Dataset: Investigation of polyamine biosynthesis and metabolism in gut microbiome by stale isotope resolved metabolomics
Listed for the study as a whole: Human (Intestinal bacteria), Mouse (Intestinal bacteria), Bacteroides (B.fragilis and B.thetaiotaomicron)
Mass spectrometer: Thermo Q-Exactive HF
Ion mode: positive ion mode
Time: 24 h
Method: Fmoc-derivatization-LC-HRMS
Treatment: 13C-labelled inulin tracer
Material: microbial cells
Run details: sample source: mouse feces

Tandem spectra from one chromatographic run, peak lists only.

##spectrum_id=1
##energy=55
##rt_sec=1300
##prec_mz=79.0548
m/z	Intensität
51.0237	7
53.0394	244
54.0428	9
55.0187	16
57.9356	14
61.0114	14
63.9984	43
72.9377	9
74.9381	6
77.0391	47
79.0547	999
END

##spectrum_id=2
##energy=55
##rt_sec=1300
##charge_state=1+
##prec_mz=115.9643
m/z	Intensität
55.0551	126
57.9356	48
59.0499	58
62.9904	34
69.0706	22
70.0658	34
72.9377	27
73.9303	33
74.9381	105
75.0267	265
75.9257	25
78.9976	45
81.0007	35
88.0761	33
92.9485	53
93.0370	999
94.0359	33
97.0079	336
111.0473	22
END

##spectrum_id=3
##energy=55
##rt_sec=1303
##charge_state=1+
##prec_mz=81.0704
m/z	Intensität
53.0030	43
53.0394	108
54.0347	143
55.0551	16
65.0393	34
66.0471	25
79.0548	655
81.0704	999
END

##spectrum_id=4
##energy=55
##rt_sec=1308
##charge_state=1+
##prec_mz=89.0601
m/z	Intensität
58.1720	954
64.9300	999
END

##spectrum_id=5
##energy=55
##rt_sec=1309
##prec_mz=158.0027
m/z	Intensität
52.1993	820
62.2355	904
75.7945	928
87.0441	999
117.0887	885
140.3258	980
END

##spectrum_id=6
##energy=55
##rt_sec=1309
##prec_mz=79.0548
m/z	Intensität
53.0394	256
54.0428	9
55.0187	17
57.9356	8
61.0114	7
63.9985	24
72.9377	7
77.0392	52
79.0548	999
END

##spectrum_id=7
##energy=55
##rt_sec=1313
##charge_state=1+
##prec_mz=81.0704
m/z	Intensität
50.3935	825
53.5604	844
60.5494	975
66.3091	999
END

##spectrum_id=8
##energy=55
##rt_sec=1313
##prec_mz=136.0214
m/z	Intensität
52.7570	999
73.6484	935
92.3496	990
END

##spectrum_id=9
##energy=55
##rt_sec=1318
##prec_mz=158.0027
m/z	Intensität
58.4874	868
76.3535	894
79.8937	840
90.8760	984
118.4733	975
140.1341	999
148.5344	919
END

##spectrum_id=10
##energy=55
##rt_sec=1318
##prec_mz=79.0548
m/z	Intensität
52.1995	999
END

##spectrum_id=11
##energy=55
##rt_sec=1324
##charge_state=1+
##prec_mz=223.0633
m/z	Intensität
73.0475	322
81.8702	23
91.0579	402
93.0369	25
169.0347	44
196.9760	25
207.0315	82
209.0112	999
210.0115	126
214.9848	47
END

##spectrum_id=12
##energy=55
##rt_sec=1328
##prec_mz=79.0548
m/z	Intensität
50.0159	12
51.0238	44
53.0394	332
54.0428	9
55.0187	14
63.9986	19
72.9378	10
77.0392	45
79.0548	999
END

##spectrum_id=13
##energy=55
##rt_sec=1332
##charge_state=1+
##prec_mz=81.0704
m/z	Intensität
52.0576	750
52.0609	815
54.0619	859
54.9198	999
56.0030	957
58.0492	792
58.9331	798
64.0850	867
67.9150	779
72.9352	873
76.9365	980
77.9630	823
END

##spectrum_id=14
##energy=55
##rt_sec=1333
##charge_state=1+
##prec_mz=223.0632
m/z	Intensität
54.1977	813
59.9109	911
67.8783	827
71.2824	932
75.9261	999
78.5832	966
98.3579	908
END

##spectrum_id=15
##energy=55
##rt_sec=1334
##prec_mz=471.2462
m/z	Intensität
130.0077	828
178.1805	874
285.6977	967
287.9120	999
END

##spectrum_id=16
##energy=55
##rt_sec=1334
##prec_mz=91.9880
m/z	Intensität
51.8131	999
53.3265	878
END

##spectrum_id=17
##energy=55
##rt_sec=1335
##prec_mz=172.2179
m/z	Intensität
55.4263	758
67.0287	854
77.0136	840
81.1855	882
84.4081	836
131.3880	885
153.7368	903
153.7520	999
END

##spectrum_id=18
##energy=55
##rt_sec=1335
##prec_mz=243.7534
m/z	Intensität
93.4012	878
152.0211	999
END

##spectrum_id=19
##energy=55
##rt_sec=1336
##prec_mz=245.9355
m/z	Intensität
56.9744	764
67.9153	926
70.7382	745
167.1688	999
END

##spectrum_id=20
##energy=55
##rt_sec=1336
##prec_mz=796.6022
m/z	Intensität
112.9376	518
308.2261	653
317.3813	587
358.0919	604
368.4337	701
756.9535	999
END

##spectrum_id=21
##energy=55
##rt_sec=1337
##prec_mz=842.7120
m/z	Intensität
59.8111	852
80.7293	757
83.6071	878
96.8124	802
147.8136	786
186.7271	824
283.6453	919
313.2822	999
383.9270	949
END

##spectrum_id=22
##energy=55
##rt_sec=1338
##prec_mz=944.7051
m/z	Intensität
130.1568	999
142.1680	777
242.2613	859
365.9466	923
520.1870	905
END

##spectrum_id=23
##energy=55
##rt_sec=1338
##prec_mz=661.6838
m/z	Intensität
57.6455	999
83.8002	629
106.3361	798
136.8958	803
178.7055	717
404.7825	752
END

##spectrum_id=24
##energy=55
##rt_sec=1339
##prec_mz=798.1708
m/z	Intensität
75.0437	773
91.9026	760
140.0554	759
334.1064	901
358.0799	807
365.6870	847
435.4575	928
600.4722	880
611.0369	999
END

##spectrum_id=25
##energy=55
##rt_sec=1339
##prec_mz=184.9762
m/z	Intensität
67.1722	978
82.0060	866
95.6287	888
110.7618	910
126.2028	843
142.4435	999
177.3092	995
END

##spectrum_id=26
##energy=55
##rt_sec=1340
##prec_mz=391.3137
m/z	Intensität
69.8788	999
129.6159	867
130.2412	893
173.6477	879
189.8610	898
211.9305	910
298.5719	987
END

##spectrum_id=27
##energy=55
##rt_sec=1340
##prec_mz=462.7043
m/z	Intensität
50.9761	607
77.0741	724
194.8867	750
233.2498	776
253.0482	793
273.7949	818
308.2013	863
373.9987	999
END

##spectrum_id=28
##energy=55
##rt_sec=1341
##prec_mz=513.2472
m/z	Intensität
123.0803	863
436.4828	892
473.6573	999
474.3392	862
END

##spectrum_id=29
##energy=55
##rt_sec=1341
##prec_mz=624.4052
m/z	Intensität
64.4843	641
71.5417	750
75.4429	676
81.3926	714
87.4578	717
104.3336	792
111.5068	768
127.6211	824
147.7044	813
149.2558	953
165.1169	838
312.8182	999
573.1351	841
END

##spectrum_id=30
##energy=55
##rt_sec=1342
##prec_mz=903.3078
m/z	Intensität
179.9172	754
186.9431	951
453.0381	939
476.1562	872
526.5506	999
END

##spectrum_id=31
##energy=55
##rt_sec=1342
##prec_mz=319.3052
m/z	Intensität
51.7547	891
56.1801	760
58.1144	833
109.9188	960
132.2518	910
167.6150	945
236.1384	947
282.2322	999
END

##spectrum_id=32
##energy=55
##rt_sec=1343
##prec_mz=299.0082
m/z	Intensität
55.8854	757
60.4584	915
64.2404	746
74.6091	788
91.4023	944
120.7149	924
121.8560	889
169.0190	944
209.5186	959
273.4846	999
END

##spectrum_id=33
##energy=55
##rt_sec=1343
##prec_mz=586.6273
m/z	Intensität
57.7557	838
63.7258	712
70.4042	809
93.8362	768
152.2153	777
152.7899	922
194.3797	806
217.9115	999
230.0559	875
252.8992	921
END

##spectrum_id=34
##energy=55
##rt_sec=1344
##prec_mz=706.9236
m/z	Intensität
54.4670	681
57.6782	833
58.3787	705
59.4876	757
80.7086	693
105.1042	767
477.1660	999
534.1564	939
END

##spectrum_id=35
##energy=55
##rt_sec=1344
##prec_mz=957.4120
m/z	Intensität
193.2204	788
287.2356	829
667.9123	925
936.4616	999
END

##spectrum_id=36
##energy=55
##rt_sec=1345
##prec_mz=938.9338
m/z	Intensität
78.7613	779
94.8748	891
95.7089	796
127.6096	999
143.6705	874
157.1041	906
202.1080	779
END

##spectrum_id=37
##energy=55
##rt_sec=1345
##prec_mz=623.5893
m/z	Intensität
52.6391	764
53.0819	795
56.8315	795
63.2623	856
66.7728	744
68.1284	763
72.8539	751
82.3879	835
107.3880	859
185.2526	844
208.8346	816
223.6700	799
562.2106	999
END

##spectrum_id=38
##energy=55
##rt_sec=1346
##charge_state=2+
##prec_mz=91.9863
m/z	Intensität
51.7540	714
58.3955	997
65.1031	868
74.7951	793
79.5663	843
81.5097	838
103.9768	971
108.0924	932
115.6800	839
128.7425	908
161.5384	999
END

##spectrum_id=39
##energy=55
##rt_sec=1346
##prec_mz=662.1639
m/z	Intensität
72.9436	690
73.0323	789
105.9983	914
108.9018	954
135.9158	814
178.9775	837
300.0048	999
352.2463	988
372.8054	852
430.6509	851
541.7351	939
END

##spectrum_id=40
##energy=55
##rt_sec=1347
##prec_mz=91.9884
m/z	Intensität
63.8018	914
76.5337	900
90.1239	999
END
